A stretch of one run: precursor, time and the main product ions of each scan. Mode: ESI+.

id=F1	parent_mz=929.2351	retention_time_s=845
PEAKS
929.2229 (100.0), 925.3051 (4.8), 448.1517 (4.2), 448.1142 (4.7), 447.1158 (10.8), 446.1047 (6.7), 445.1168 (11.2), 432.0665 (4.4), 431.0826 (11.1), 430.1160 (4.4),
430.0840 (13.1), 429.0926 (10.9), 405.9980 (7.1), 374.1046 (14.7), 373.1003 (22.1), 372.1009 (21.7), 371.1096 (20.8), 361.0373 (4.8), 360.0352 (11.1), 359.0181 (5.1),
357.0715 (7.3), 356.0790 (7.6), 355.0666 (17.2), 299.0716 (11.2), 297.0853 (7.9), 285.0356 (4.7), 285.0079 (11.4), 283.0398 (9.9), 281.0550 (5.8), 279.9722 (4.8),
228.0432 (4.5), 226.0455 (10.9), 225.1240 (4.5), 225.0562 (9.8), 223.0672 (7.3), 167.0543 (7.6)
//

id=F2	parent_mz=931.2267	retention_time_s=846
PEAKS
931.2241 (100.0), 929.2269 (85.6), 929.1636 (11.4), 927.4882 (5.5), 927.2861 (5.5), 769.0552 (9.7), 764.9182 (8.4), 761.4637 (7.2), 619.1567 (8.0), 613.6765 (5.5),
581.1174 (10.5), 520.2359 (6.8), 452.8582 (7.2), 446.2604 (9.3), 375.0865 (14.8), 373.1294 (12.2), 372.1089 (5.1), 371.0986 (13.1), 361.0261 (6.8), 357.0484 (8.9),
356.0644 (5.1), 349.8051 (11.0), 300.0941 (5.1), 300.0623 (7.2), 289.8486 (8.0), 287.0060 (5.9), 283.0356 (7.2), 279.1256 (9.7), 268.9785 (7.2), 266.9950 (8.9),
225.0483 (8.9), 223.0864 (9.3), 221.1117 (13.9), 169.0578 (9.7), 150.0518 (10.5), 147.0678 (8.4)
//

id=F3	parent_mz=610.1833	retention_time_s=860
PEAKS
610.1843 (64.0), 578.1794 (7.3), 566.8644 (5.2), 490.0353 (6.5), 442.0234 (5.0), 441.8838 (6.9), 433.0594 (5.0), 419.9920 (14.5), 415.0421 (9.6), 401.9857 (5.2),
399.0062 (6.1), 372.0993 (8.2), 371.1031 (7.3), 357.0634 (26.4), 356.0691 (45.7), 355.0688 (100.0), 350.2386 (5.2), 300.0669 (5.7), 299.0734 (15.3), 299.0529 (22.0),
295.1084 (5.2), 287.0437 (6.5), 285.0081 (19.9), 283.9395 (5.2), 283.0348 (13.6), 281.0529 (10.7), 268.9799 (10.3), 267.0083 (5.9), 250.9686 (7.6), 241.0952 (6.5),
239.1253 (5.7), 239.0915 (23.3), 225.0399 (8.0), 190.0201 (5.5), 167.0542 (12.0), 147.0650 (15.1)
//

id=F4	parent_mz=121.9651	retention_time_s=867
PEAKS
122.0969 (7.9), 122.0740 (2.5), 121.9654 (100.0)
//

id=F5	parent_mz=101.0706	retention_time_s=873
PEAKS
101.1003 (9.3), 101.0697 (100.0), 100.1122 (6.1), 100.0663 (10.4)
//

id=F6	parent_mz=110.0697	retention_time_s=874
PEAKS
110.0708 (100.0), 100.9480 (5.6), 87.0049 (7.7)
//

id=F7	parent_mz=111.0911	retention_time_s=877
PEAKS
111.0896 (82.9), 109.0111 (5.8), 107.0120 (5.5), 106.0149 (24.8), 100.0104 (7.0), 98.0069 (31.3), 97.1359 (8.2), 97.0095 (100.0), 89.0022 (7.5), 88.0046 (26.8),
84.9948 (7.0), 79.9948 (7.2), 78.9974 (19.8)
//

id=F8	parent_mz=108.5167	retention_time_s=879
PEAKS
98.9499 (19.2), 98.0132 (100.0), 89.0069 (11.1), 87.0017 (11.5), 77.9226 (9.6)
//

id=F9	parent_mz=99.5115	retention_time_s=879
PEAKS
98.0055 (29.5), 97.0087 (100.0), 89.0012 (15.6), 88.0033 (61.3), 78.9978 (23.6), 74.9371 (5.9)
//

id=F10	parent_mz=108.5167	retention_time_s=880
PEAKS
106.0154 (45.8), 100.1090 (4.7), 98.0130 (100.0), 97.0088 (93.2), 96.0059 (10.5), 90.9481 (8.5), 89.0039 (9.2), 88.0039 (41.0), 87.0087 (20.0), 86.0067 (13.2),
85.0073 (13.9), 82.9903 (8.5), 82.9245 (5.4), 77.9969 (10.5)
//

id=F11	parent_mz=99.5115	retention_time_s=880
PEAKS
98.0073 (24.5), 97.0086 (100.0), 92.9478 (4.3), 89.0001 (19.9), 88.0039 (48.4), 79.9945 (14.3), 78.9987 (21.0), 74.9365 (6.8)
//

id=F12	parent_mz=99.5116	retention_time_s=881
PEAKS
98.0065 (19.8), 97.0094 (100.0), 96.0117 (5.0), 93.0013 (4.3), 92.1171 (4.3), 89.0018 (8.5), 88.0035 (35.7), 87.8640 (7.2), 87.0021 (16.1), 79.0190 (10.4),
74.9351 (4.2)
//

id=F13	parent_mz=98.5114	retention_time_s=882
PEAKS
97.0085 (61.5), 96.0083 (61.0), 95.0285 (4.3), 93.0001 (8.0), 88.0217 (10.4), 88.0030 (31.6), 87.0024 (100.0), 86.0044 (16.7), 77.9965 (16.6), 74.9323 (4.1)
//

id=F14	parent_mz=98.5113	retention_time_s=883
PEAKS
97.0087 (30.7), 96.0085 (73.2), 90.9424 (4.9), 88.0039 (14.9), 87.0034 (100.0)
//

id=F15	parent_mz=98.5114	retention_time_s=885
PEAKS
97.0100 (13.3), 96.0083 (34.3), 88.0028 (7.3), 87.0031 (100.0), 78.9984 (5.2), 77.9989 (10.9)
//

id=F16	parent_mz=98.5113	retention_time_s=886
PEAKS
97.0094 (27.3), 96.0090 (62.3), 90.9465 (4.3), 88.0049 (13.3), 87.0033 (100.0), 77.9977 (16.8)
//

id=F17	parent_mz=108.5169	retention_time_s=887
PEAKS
106.0130 (5.3), 105.0135 (8.7), 102.9034 (7.8), 99.9432 (4.4), 98.0109 (4.8), 97.0280 (10.6), 96.9997 (5.5), 96.0088 (72.9), 94.0107 (7.5), 87.0027 (100.0),
86.0054 (21.1), 77.9982 (16.2)
//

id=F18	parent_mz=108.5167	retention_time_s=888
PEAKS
106.0327 (12.9), 98.0120 (12.6), 97.0283 (23.3), 96.0083 (50.2), 95.0105 (11.9), 87.0039 (100.0), 86.0065 (12.0), 77.9964 (15.3), 77.0010 (5.0)
//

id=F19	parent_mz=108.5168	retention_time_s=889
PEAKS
106.0361 (5.8), 98.0129 (11.3), 97.0285 (7.3), 97.0081 (6.4), 96.0094 (56.5), 95.0107 (7.3), 92.9002 (4.9), 91.9998 (6.0), 90.9462 (4.3), 88.9553 (5.1),
87.0028 (100.0), 86.0083 (31.9), 79.0164 (6.2), 78.1117 (4.3), 77.9971 (13.5)
//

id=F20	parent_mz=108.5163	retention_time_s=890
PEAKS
106.0329 (8.1), 105.0116 (6.6), 104.0178 (4.7), 98.0126 (4.3), 97.0267 (20.4), 96.0093 (27.5), 92.9510 (4.7), 90.9475 (6.1), 87.0031 (100.0), 86.9045 (4.2),
86.0056 (21.6), 77.9982 (7.7)
//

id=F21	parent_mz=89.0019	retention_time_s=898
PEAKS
87.0029 (100.0), 81.9331 (30.4), 77.9981 (24.4)
//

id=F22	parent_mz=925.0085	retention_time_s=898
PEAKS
923.0110 (22.8), 922.0112 (100.0), 790.9874 (4.0), 789.9952 (16.7), 677.9697 (15.2), 565.9609 (5.8), 453.9511 (6.2), 341.9349 (5.6), 250.9072 (4.6), 247.9369 (8.5),
229.9226 (6.6)
//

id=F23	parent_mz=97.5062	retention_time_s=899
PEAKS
90.9453 (7.0), 89.9427 (4.9), 88.0054 (8.2), 87.0036 (100.0), 86.0055 (8.8), 82.9973 (13.1), 77.9986 (46.7), 77.0009 (5.5)
//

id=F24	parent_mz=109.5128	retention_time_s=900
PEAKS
106.0120 (6.5), 99.9473 (25.3), 99.0142 (6.5), 97.9548 (6.5), 97.0091 (6.9), 96.0076 (24.9), 90.9462 (8.1), 89.0021 (6.0), 88.0025 (4.8), 87.1198 (5.4),
87.0033 (100.0), 86.0074 (5.2), 81.9366 (4.7), 77.9998 (21.1)
//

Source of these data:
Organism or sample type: Citrus sinensis
Mass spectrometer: maXis 4G
Study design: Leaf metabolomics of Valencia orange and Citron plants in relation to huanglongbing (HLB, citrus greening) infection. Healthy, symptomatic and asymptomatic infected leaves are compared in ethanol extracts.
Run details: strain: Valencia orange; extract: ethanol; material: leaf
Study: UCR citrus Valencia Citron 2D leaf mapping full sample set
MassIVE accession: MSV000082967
